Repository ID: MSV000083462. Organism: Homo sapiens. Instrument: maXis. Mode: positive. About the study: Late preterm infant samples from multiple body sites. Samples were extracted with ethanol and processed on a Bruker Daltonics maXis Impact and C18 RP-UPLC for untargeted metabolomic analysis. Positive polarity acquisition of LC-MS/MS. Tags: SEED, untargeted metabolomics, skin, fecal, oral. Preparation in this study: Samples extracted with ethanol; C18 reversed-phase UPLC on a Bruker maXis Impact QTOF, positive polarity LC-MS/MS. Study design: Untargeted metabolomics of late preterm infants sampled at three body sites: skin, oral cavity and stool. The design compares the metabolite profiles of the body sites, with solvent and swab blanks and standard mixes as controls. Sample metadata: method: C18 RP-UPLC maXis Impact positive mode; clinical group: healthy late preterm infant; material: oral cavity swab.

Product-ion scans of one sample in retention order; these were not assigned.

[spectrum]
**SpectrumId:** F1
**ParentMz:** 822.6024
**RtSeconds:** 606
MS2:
	87.0443 | 28
	99.0809 | 32
	108.0861 | 67
	115.0758 | 35
	117.0917 | 100
	137.1074 | 33
	157.1226 | 42
	166.1278 | 15
	175.1332 | 68
	233.1747 | 36

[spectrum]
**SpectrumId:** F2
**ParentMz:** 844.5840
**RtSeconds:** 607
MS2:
	117.0915 | 5
	175.1329 | 6
	389.2522 | 5
	447.2918 | 7
	505.3354 | 8
	563.3775 | 6
	621.4196 | 7
	679.4625 | 6
	737.5051 | 6
	844.5843 | 100

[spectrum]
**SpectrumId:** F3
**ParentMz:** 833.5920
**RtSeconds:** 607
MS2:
	117.0909 | 100
	157.1227 | 43
	175.1329 | 60
	389.2513 | 51
	447.2949 | 61
	505.3358 | 54
	563.3770 | 49
	621.4186 | 52
	679.4611 | 42
	737.5036 | 41

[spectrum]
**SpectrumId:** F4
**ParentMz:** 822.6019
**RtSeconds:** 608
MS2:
	87.0446 | 49
	99.0800 | 21
	108.0859 | 49
	115.0757 | 45
	117.0913 | 100
	137.1073 | 26
	157.1229 | 45
	166.1289 | 19
	175.1335 | 84
	233.1768 | 37

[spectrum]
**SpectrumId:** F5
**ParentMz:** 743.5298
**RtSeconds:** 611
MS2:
	117.0906 | 72
	175.1335 | 94
	409.2716 | 75
	438.2883 | 100
	447.2932 | 83
	467.3073 | 67
	505.3356 | 81
	563.3765 | 74
	679.4590 | 87
	737.5009 | 86

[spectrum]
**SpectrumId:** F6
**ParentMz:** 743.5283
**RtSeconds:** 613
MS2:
	117.0919 | 99
	389.2538 | 75
	409.2684 | 88
	438.2876 | 78
	447.2903 | 90
	467.3102 | 100
	525.3538 | 78
	563.3748 | 80
	679.4595 | 96
	737.5058 | 92

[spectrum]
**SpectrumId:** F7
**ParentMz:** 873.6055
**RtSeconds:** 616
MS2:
	117.0913 | 6
	389.2516 | 6
	447.2926 | 7
	505.3335 | 10
	563.3760 | 7
	621.4171 | 8
	679.4548 | 7
	737.5010 | 6
	795.5399 | 6
	873.6052 | 100

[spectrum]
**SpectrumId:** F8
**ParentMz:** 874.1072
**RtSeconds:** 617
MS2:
	186.1244 | 5
	389.2523 | 6
	447.2933 | 8
	505.3347 | 8
	563.3768 | 7
	621.4185 | 9
	679.4592 | 9
	737.4987 | 7
	872.5963 | 5
	874.1060 | 100

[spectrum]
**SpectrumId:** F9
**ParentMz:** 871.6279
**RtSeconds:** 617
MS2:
	117.0912 | 92
	175.1326 | 100
	186.1247 | 64
	389.2498 | 77
	447.2921 | 97
	505.3352 | 86
	563.3772 | 92
	621.4174 | 94
	679.4587 | 96
	737.5021 | 94

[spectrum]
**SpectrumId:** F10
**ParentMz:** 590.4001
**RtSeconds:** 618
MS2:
	174.0719 | 10
	203.0930 | 8
	232.1163 | 6
	249.0660 | 4
	365.1425 | 5
	389.2476 | 7
	447.2925 | 6
	505.3373 | 7
	563.3776 | 6
	590.4004 | 100

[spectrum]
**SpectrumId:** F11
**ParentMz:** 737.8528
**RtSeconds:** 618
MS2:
	117.0914 | 100
	175.1320 | 56
	186.1235 | 50
	438.2881 | 56
	447.2931 | 90
	467.3100 | 59
	496.3313 | 67
	505.3338 | 57
	563.3736 | 53
	621.4173 | 58

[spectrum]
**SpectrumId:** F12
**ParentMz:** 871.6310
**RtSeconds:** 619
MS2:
	117.0914 | 84
	175.1332 | 79
	389.2506 | 67
	447.2951 | 82
	505.3330 | 80
	563.3782 | 89
	621.4169 | 100
	679.4602 | 90
	737.5021 | 70
	795.5421 | 59

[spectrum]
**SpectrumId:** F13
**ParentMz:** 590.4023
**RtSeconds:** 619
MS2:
	117.0913 | 4
	174.0724 | 6
	203.0889 | 4
	249.0624 | 4
	389.2492 | 7
	447.2931 | 7
	467.3103 | 4
	505.3386 | 5
	563.3779 | 6
	590.4016 | 100

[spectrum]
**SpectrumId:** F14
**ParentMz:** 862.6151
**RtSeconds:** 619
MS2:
	117.0913 | 100
	157.1226 | 49
	175.1328 | 76
	389.2509 | 54
	447.2921 | 61
	505.3346 | 60
	563.3788 | 60
	621.4203 | 51
	679.4580 | 52
	737.5022 | 51

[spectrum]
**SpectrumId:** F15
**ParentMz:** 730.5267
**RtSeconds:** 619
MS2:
	99.0808 | 23
	108.0863 | 59
	115.0753 | 25
	117.0907 | 100
	137.1070 | 34
	157.1218 | 31
	166.1269 | 30
	175.1328 | 48
	233.1753 | 37
	447.2942 | 23

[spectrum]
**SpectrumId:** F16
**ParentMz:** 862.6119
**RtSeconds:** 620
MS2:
	117.0909 | 100
	175.1336 | 98
	233.1766 | 51
	389.2506 | 64
	447.2929 | 70
	505.3348 | 65
	563.3790 | 57
	621.4197 | 66
	679.4617 | 52
	737.5052 | 48

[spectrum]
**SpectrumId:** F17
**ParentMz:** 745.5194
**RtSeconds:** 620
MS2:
	117.0913 | 13
	389.2504 | 13
	409.2665 | 17
	438.2888 | 19
	447.2950 | 19
	467.3102 | 21
	496.3315 | 15
	525.3526 | 15
	737.5035 | 14
	745.5153 | 100

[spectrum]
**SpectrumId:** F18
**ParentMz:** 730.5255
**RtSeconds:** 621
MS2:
	87.0444 | 37
	108.0858 | 100
	115.0752 | 46
	117.0913 | 99
	137.1070 | 38
	157.1220 | 43
	166.1293 | 43
	175.1332 | 77
	233.1751 | 54
	563.3705 | 33

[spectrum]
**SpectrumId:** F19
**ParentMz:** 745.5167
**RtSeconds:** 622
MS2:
	117.0915 | 15
	409.2664 | 13
	438.2897 | 22
	447.2921 | 16
	467.3094 | 19
	496.3330 | 18
	621.4192 | 13
	679.4614 | 14
	737.5011 | 14
	745.5165 | 100

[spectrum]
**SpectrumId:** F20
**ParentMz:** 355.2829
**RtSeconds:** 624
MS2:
	115.9645 | 7
	149.0591 | 7
	355.2831 | 100

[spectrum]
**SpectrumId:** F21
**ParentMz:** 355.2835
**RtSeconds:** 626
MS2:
	115.9650 | 5
	149.0620 | 4
	355.2821 | 100

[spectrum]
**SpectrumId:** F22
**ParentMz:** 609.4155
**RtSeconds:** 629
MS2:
	155.0810 | 4
	174.0721 | 10
	203.0940 | 7
	232.1140 | 9
	249.0626 | 5
	389.2522 | 7
	447.2946 | 9
	505.3351 | 8
	563.3766 | 7
	609.4138 | 100

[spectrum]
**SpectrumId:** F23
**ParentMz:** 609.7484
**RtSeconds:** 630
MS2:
	117.0924 | 5
	174.0720 | 5
	203.0937 | 6
	249.0632 | 5
	389.2508 | 7
	409.2682 | 4
	447.2914 | 9
	505.3355 | 6
	563.3783 | 5
	609.7495 | 100

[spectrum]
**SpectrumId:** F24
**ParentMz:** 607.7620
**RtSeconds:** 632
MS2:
	117.0909 | 70
	203.0956 | 49
	313.2003 | 40
	389.2523 | 75
	438.2906 | 45
	447.2935 | 89
	467.3146 | 39
	496.3322 | 44
	505.3350 | 100
	563.3751 | 64

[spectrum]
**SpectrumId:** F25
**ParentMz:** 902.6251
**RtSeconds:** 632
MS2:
	117.0907 | 8
	175.1333 | 7
	447.2922 | 9
	505.3334 | 9
	563.3759 | 10
	621.4171 | 10
	679.4603 | 9
	737.5051 | 10
	795.5456 | 7
	902.6262 | 100

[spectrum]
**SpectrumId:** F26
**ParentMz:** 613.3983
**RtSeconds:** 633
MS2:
	174.0713 | 16
	203.0941 | 14
	249.0619 | 10
	307.1050 | 10
	365.1459 | 11
	563.3757 | 11
	609.7498 | 51
	610.0834 | 100
	610.4171 | 57
	610.7501 | 19

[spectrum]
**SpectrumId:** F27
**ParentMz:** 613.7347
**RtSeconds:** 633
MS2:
	174.0726 | 30
	203.0926 | 32
	209.0315 | 33
	249.0621 | 39
	307.1049 | 33
	505.3344 | 31
	563.3798 | 31
	610.0849 | 59
	610.4159 | 100
	610.7509 | 50

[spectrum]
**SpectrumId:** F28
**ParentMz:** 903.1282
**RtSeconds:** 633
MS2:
	117.0907 | 6
	175.1329 | 7
	389.2505 | 5
	447.2955 | 7
	563.3743 | 9
	621.4183 | 8
	679.4576 | 9
	737.5031 | 8
	795.5461 | 5
	903.1278 | 100

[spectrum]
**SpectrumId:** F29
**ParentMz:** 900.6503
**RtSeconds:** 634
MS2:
	117.0911 | 100
	157.1219 | 60
	175.1334 | 72
	447.2920 | 65
	505.3351 | 87
	563.3809 | 63
	621.4189 | 84
	679.4626 | 77
	737.5025 | 71
	795.5482 | 63

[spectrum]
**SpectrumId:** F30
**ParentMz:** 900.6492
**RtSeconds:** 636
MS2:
	117.0914 | 100
	175.1331 | 74
	186.1240 | 50
	233.1753 | 51
	447.2917 | 63
	505.3357 | 73
	563.3760 | 56
	621.4205 | 68
	679.4591 | 75
	737.4967 | 51
